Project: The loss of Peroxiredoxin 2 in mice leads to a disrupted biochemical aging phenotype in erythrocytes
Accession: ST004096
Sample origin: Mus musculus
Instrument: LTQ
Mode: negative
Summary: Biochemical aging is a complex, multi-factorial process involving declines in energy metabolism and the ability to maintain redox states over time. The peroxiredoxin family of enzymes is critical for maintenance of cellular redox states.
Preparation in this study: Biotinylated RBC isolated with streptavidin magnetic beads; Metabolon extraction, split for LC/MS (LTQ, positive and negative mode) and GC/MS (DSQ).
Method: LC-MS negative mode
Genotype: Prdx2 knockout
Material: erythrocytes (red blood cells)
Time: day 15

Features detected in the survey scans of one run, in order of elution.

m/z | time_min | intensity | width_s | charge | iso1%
523.6 | 5.89 | 4.7e3 | 3 | - | -
275.2 | 5.89 | 4.1e3 | 10 | - | -
675.8 | 5.89 | 3.3e3 | 3 | - | -
481.4 | 5.90 | 1.1e4 | 3 | - | -
411.4 | 5.90 | 1.1e4 | 5 | - | -
870.3 | 5.90 | 9.2e3 | 5 | - | -
248.3 | 5.90 | 8.9e3 | 3 | - | -
841.6 | 5.90 | 8.8e3 | 7 | - | -
570.0 | 5.90 | 8.4e3 | 4 | - | -
348.5 | 5.90 | 7.4e3 | 16 | - | -
497.1 | 5.90 | 7.3e3 | 3 | - | -
296.3 | 5.90 | 6.8e3 | 10 | - | -
706.4 | 5.90 | 6.4e3 | 6 | - | -
689.0 | 5.90 | 6.3e3 | 4 | - | -
336.4 | 5.90 | 5.3e3 | 5 | - | -
557.4 | 5.90 | 5.1e3 | 3 | - | -
413.5 | 5.90 | 4.9e3 | 6 | - | -
779.5 | 5.90 | 4.8e3 | 4 | - | -
541.4 | 5.90 | 4.5e3 | 4 | - | -
455.1 | 5.90 | 4.1e3 | 4 | - | -
555.7 | 5.91 | 1.4e4 | 4 | - | -
871.5 | 5.91 | 8.4e3 | 4 | - | -
412.0 | 5.91 | 7.4e3 | 7 | - | -
705.1 | 5.91 | 7.2e3 | 5 | - | -
804.7 | 5.91 | 6.2e3 | 2 | - | -
890.3 | 5.91 | 5.5e3 | 4 | - | -
266.2 | 5.91 | 4.6e3 | 5 | - | -
907.6 | 5.91 | 4.2e3 | 4 | - | -
699.1 | 5.91 | 4.1e3 | 5 | - | -
627.0 | 5.91 | 4.0e3 | 5 | - | -
350.3 | 5.91 | 3.0e3 | 2 | - | -
402.3 | 5.91 | 8.9e3 | 10 | - | -
865.5 | 5.91 | 7.7e3 | 4 | - | -
913.6 | 5.91 | 6.7e3 | 4 | - | -
176.1 | 5.91 | 6.5e3 | 17 | - | -
429.3 | 5.91 | 6.3e3 | 3 | - | -
619.6 | 5.91 | 6.2e3 | 6 | - | -
732.6 | 5.91 | 6.1e3 | 4 | - | -
467.2 | 5.91 | 5.1e3 | 4 | - | -
456.4 | 5.91 | 4.7e3 | 2 | - | -
